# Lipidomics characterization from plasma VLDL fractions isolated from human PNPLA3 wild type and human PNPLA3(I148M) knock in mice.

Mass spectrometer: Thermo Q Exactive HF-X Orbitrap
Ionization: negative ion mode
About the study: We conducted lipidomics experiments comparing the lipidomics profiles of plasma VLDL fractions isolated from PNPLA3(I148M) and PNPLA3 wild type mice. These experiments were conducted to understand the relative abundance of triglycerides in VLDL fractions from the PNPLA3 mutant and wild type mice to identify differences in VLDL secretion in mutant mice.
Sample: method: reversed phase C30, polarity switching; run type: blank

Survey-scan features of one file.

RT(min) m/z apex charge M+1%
16.99 239.903 1.5e5 - -
16.99 317.097 9.7e4 - -
16.99 772.959 8.0e4 - -
16.99 355.088 7.4e4 - -
16.99 390.872 6.1e4 - -
17.00 249.964 1.8e5 - -
17.00 262.990 9.9e4 - -
17.00 457.389 9.9e4 - -
17.00 471.405 7.1e4 - -
17.01 232.932 1.4e5 - -
17.01 524.513 6.7e4 - -
17.01 228.964 6.7e4 - -
17.03 224.898 1.3e5 - -
17.03 245.989 9.3e4 - -
17.03 640.811 7.8e4 - -
17.03 372.128 7.6e4 - -
17.03 282.943 7.3e4 - -
17.03 586.839 6.5e4 - -
17.04 454.436 1.2e5 - -
17.04 920.953 9.9e4 - -
17.04 568.541 8.7e4 - -
17.04 748.619 7.2e4 - -
17.04 339.905 6.6e4 - -
17.06 702.589 1.0e5 - -
17.06 758.943 7.7e4 - -
17.07 1666.960 1.3e5 - -
17.07 550.881 1.2e5 - -
17.07 413.091 8.8e4 - -
17.07 1965.932 8.0e4 - -
17.07 500.907 7.8e4 - -
17.09 652.830 1.1e5 - -
17.09 761.640 9.2e4 - -
17.09 247.982 7.3e4 - -
17.09 582.883 7.0e4 - -
17.10 983.841 1.4e5 - -
17.10 526.494 8.6e4 - -
17.10 279.010 7.9e4 - -
17.10 212.988 6.1e4 - -
17.12 362.942 1.2e5 - -
17.12 736.586 9.7e4 - -
17.12 218.078 8.4e4 - -
17.13 703.593 1.4e5 - -
17.15 414.125 9.5e4 - -
17.16 590.898 8.4e4 - -
17.16 493.464 8.0e4 - -
17.17 568.893 1.1e5 - -
17.17 610.843 8.7e4 - -
17.19 235.919 1.1e5 - -
17.19 621.559 7.1e4 - -
17.19 300.081 6.6e4 - -
17.20 273.121 8.3e4 - -
17.20 413.091 6.5e4 - -
17.20 596.572 5.9e4 - -
17.22 357.115 1.2e5 - -
17.23 397.369 7.6e4 - -
17.25 920.953 1.3e5 - -
17.25 634.884 9.4e4 - -
17.25 288.937 9.3e4 - -
17.25 658.820 9.1e4 - -
17.25 737.583 8.5e4 - -
17.25 757.648 7.8e4 - -
17.25 777.635 7.1e4 - -
17.26 439.889 7.9e4 - -
17.26 469.427 7.2e4 - -
17.28 1537.354 2.0e5 1 150
17.28 253.145 1.2e5 - -
17.28 235.933 9.5e4 - -
17.28 231.110 9.2e4 - -
17.29 249.964 2.1e5 - -
17.29 1469.367 1.5e5 1 135
17.29 317.966 1.4e5 - -
17.29 579.573 1.1e5 - -
17.29 223.029 1.0e5 - -
17.29 550.880 9.1e4 - -
17.29 208.073 8.6e4 - -
17.29 285.968 8.3e4 - -
17.29 306.920 7.2e4 - -
17.31 259.936 1.6e5 - -
17.31 582.909 8.5e4 - -
17.31 411.385 7.5e4 - -
17.32 204.940 9.3e4 - -
17.32 472.936 7.6e4 - -
17.34 342.053 8.1e4 - -
17.34 313.047 7.4e4 - -
17.35 690.956 9.8e4 - -
17.35 526.493 8.3e4 - -
17.37 524.514 1.0e5 - -
17.37 514.455 7.7e4 - -
17.37 371.169 7.5e4 - -
17.37 542.487 7.1e4 - -
17.39 538.530 7.6e4 - -
17.41 651.631 8.2e4 - -
17.41 231.049 6.5e4 - -
17.42 248.830 1.3e5 - -
17.42 250.160 1.2e5 - -
17.42 372.127 9.6e4 - -
17.44 1566.968 1.2e5 - -
17.45 1766.952 1.4e5 - -
17.45 581.554 1.1e5 - -
17.45 301.525 8.1e4 - -
17.45 469.427 7.6e4 - -
17.45 238.008 6.8e4 - -
17.47 557.835 2.1e5 - -
17.47 356.901 1.5e5 - -
17.47 610.843 8.9e4 - -
17.47 699.498 8.6e4 - -
17.48 317.097 1.1e5 - -
17.48 454.436 7.4e4 - -
17.50 414.125 7.6e4 - -
17.50 552.545 6.2e4 - -
17.51 637.591 1.3e5 - -
17.51 560.877 8.2e4 - -
17.53 248.776 1.1e5 - -
17.54 244.107 9.0e4 - -
17.54 230.098 8.9e4 - -
17.54 273.121 8.5e4 - -
17.54 331.113 7.7e4 - -
17.54 342.053 7.2e4 - -
17.56 556.872 8.5e4 - -
17.56 702.588 7.7e4 - -
17.56 457.167 7.6e4 - -
17.57 249.214 1.8e5 - -
17.57 512.478 1.8e5 - -
17.57 241.095 1.4e5 - -
17.57 260.916 9.5e4 - -
17.59 300.082 7.6e4 - -
17.59 486.424 7.5e4 - -
17.59 659.467 7.1e4 - -
17.60 656.823 1.5e5 - -
17.60 454.436 1.0e5 - -
17.60 243.061 1.0e5 - -
17.60 763.607 9.0e4 - -
17.60 221.154 8.7e4 - -
17.62 581.533 1.0e5 - -
17.62 204.940 9.3e4 - -
17.62 238.008 8.8e4 - -
17.62 640.811 8.8e4 - -
17.62 411.386 7.6e4 - -
17.62 346.997 7.3e4 - -
17.62 246.978 7.3e4 - -
17.63 484.955 1.1e5 - -
17.63 540.858 1.0e5 - -
17.63 399.960 8.4e4 - -
17.63 237.931 7.8e4 - -
17.64 1666.959 1.1e5 - -
17.64 642.807 8.0e4 - -
17.66 772.959 1.1e5 - -
17.66 737.582 1.1e5 - -
17.66 349.875 8.1e4 - -
17.67 1766.950 1.3e5 - -
17.67 710.650 8.4e4 - -
17.70 1611.370 1.3e5 1 133
17.70 1544.386 1.2e5 - -
17.70 218.078 1.0e5 - -
17.70 1543.383 7.6e4 - -
17.72 1546.382 1.2e5 - -
17.72 581.554 9.8e4 - -
17.72 570.518 7.2e4 - -
17.72 223.029 7.1e4 - -
17.73 439.889 9.6e4 - -
17.73 582.882 7.2e4 - -
17.75 249.964 2.1e5 - -
17.75 224.895 1.8e5 - -
17.75 536.864 1.0e5 - -
17.75 248.776 8.6e4 - -
17.76 468.451 1.7e5 - -
17.76 674.589 1.0e5 - -
17.76 493.463 6.7e4 - -
17.78 249.118 1.3e5 - -
17.78 287.070 1.2e5 - -
17.78 514.455 9.6e4 - -
17.78 288.936 9.3e4 - -
17.79 249.214 1.3e5 - -
17.79 610.843 9.6e4 - -
17.79 227.028 7.3e4 - -
17.81 280.090 1.3e5 - -
17.81 306.920 1.0e5 - -
17.81 1165.989 6.6e4 - -
17.82 482.467 2.0e5 - -
17.82 208.073 1.0e5 - -
17.82 399.960 7.4e4 - -
17.84 524.514 1.1e5 - -
17.84 634.882 8.8e4 - -
17.84 471.405 8.4e4 - -
17.84 365.885 8.2e4 - -
17.85 250.160 1.0e5 - -
17.85 235.933 9.6e4 - -
17.85 414.125 9.5e4 - -
17.85 349.875 9.4e4 - -
17.85 550.945 9.1e4 - -
17.85 714.625 9.0e4 - -
17.85 301.525 6.7e4 - -
17.87 247.983 1.3e5 - -
17.87 396.892 9.5e4 - -
17.88 514.922 8.8e4 - -
17.89 529.472 8.4e4 - -
17.91 248.937 1.6e5 - -
17.92 1265.981 1.1e5 - -
17.92 345.983 7.3e4 - -
17.94 1079.859 2.0e5 1 74
